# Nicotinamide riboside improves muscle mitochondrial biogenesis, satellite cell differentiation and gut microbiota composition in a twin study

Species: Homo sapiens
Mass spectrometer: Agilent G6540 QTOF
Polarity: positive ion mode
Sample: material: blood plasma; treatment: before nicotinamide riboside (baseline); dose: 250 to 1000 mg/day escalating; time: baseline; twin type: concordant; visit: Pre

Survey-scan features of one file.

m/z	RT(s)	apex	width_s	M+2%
142.088	94	4.6e2	2	-
659.512	94	4.2e2	10	-
421.352	94	4.0e2	9	-
354.336	94	3.8e2	7	-
347.230	95	1.1e3	5	-
428.335	95	8.3e2	6	-
382.139	95	5.3e2	3	-
209.166	95	4.8e2	4	-
123.055	95	4.2e2	12	-
532.438	95	4.1e2	27	-
336.313	95	9.3e2	9	-
409.373	95	7.8e2	17	-
195.148	95	6.7e2	27	-
385.349	95	6.1e2	8	-
381.337	95	4.4e2	8	-
148.112	95	4.1e2	32	-
340.352	95	4.0e2	4	-
198.156	95	3.7e2	6	-
262.253	96	5.8e2	10	-
229.198	96	5.4e2	31	-
372.273	96	5.0e2	8	-
325.202	96	4.6e2	3	-
515.410	96	4.4e2	9	-
410.345	96	3.7e2	14	-
585.228	96	4.3e2	4	-
494.810	97	5.5e2	15	-
454.373	97	5.4e2	39	-
601.471	97	4.3e2	32	-
169.133	97	4.1e2	15	-
257.149	98	1.5e3	4	-
466.292	98	9.0e2	2	-
109.076	98	5.9e2	18	-
364.141	98	5.4e2	9	-
678.324	98	4.3e2	3	-
254.119	98	4.1e2	2	-
279.132	98	4.0e2	3	-
283.175	98	3.9e2	23	-
346.133	98	3.8e2	14	-
540.365	98	8.4e2	6	-
454.331	98	8.3e2	3	-
301.187	98	3.8e2	3	-
337.143	99	9.6e2	34	-
206.190	99	7.4e2	5	-
409.373	99	6.1e2	7	-
359.124	99	5.5e2	17	-
665.459	99	4.0e2	16	-
184.985	99	4.0e2	6	-
242.222	100	6.8e2	8	-
391.339	100	4.8e2	6	-
90.935	100	4.2e2	8	-
226.180	100	8.4e2	15	-
363.311	100	6.3e2	21	-
277.201	100	5.1e2	4	-
688.527	100	3.9e2	5	-
196.129	100	3.7e2	7	-
466.328	101	2.0e3	4	-
311.313	101	1.1e3	48	-
195.185	101	5.7e2	27	-
234.222	101	5.0e2	13	-
172.099	101	3.6e2	6	-
227.171	101	1.2e3	8	-
482.362	101	7.4e2	2	-
178.159	101	4.7e2	9	-
251.155	101	4.5e2	27	-
122.054	102	8.8e2	4	-
358.094	102	7.8e2	10	-
777.693	102	6.2e2	3	-
256.175	102	5.3e2	13	-
309.292	102	4.5e2	4	-
703.559	102	4.2e2	3	-
347.314	102	3.8e2	13	-
340.350	102	3.8e2	9	-
143.117	103	1.7e3	6	-
464.313	103	1.2e3	4	-
262.250	103	5.5e2	7	-
156.115	103	3.9e2	6	-
154.071	103	6.0e2	4	-
214.180	103	5.8e2	9	-
213.195	103	5.5e2	5	-
130.097	103	4.8e2	2	-
107.070	103	4.6e2	7	-
352.315	103	4.4e2	6	-
659.516	103	4.4e2	7	-
245.150	104	1.3e3	4	-
243.184	104	1.1e3	5	-
223.217	104	5.6e2	2	-
234.043	104	4.5e2	2	-
119.089	104	4.1e2	21	-
111.055	104	3.9e2	9	-
312.326	104	1.1e3	7	-
257.222	104	8.4e2	7	-
378.324	104	7.1e2	34	-
126.110	104	4.4e2	5	-
429.338	104	3.8e2	6	-
679.510	105	6.9e2	36	-
548.274	105	6.8e2	7	-
391.285	105	6.2e2	8	-
462.262	105	4.8e2	5	-
199.131	106	8.7e2	18	-
538.539	106	6.1e2	12	-
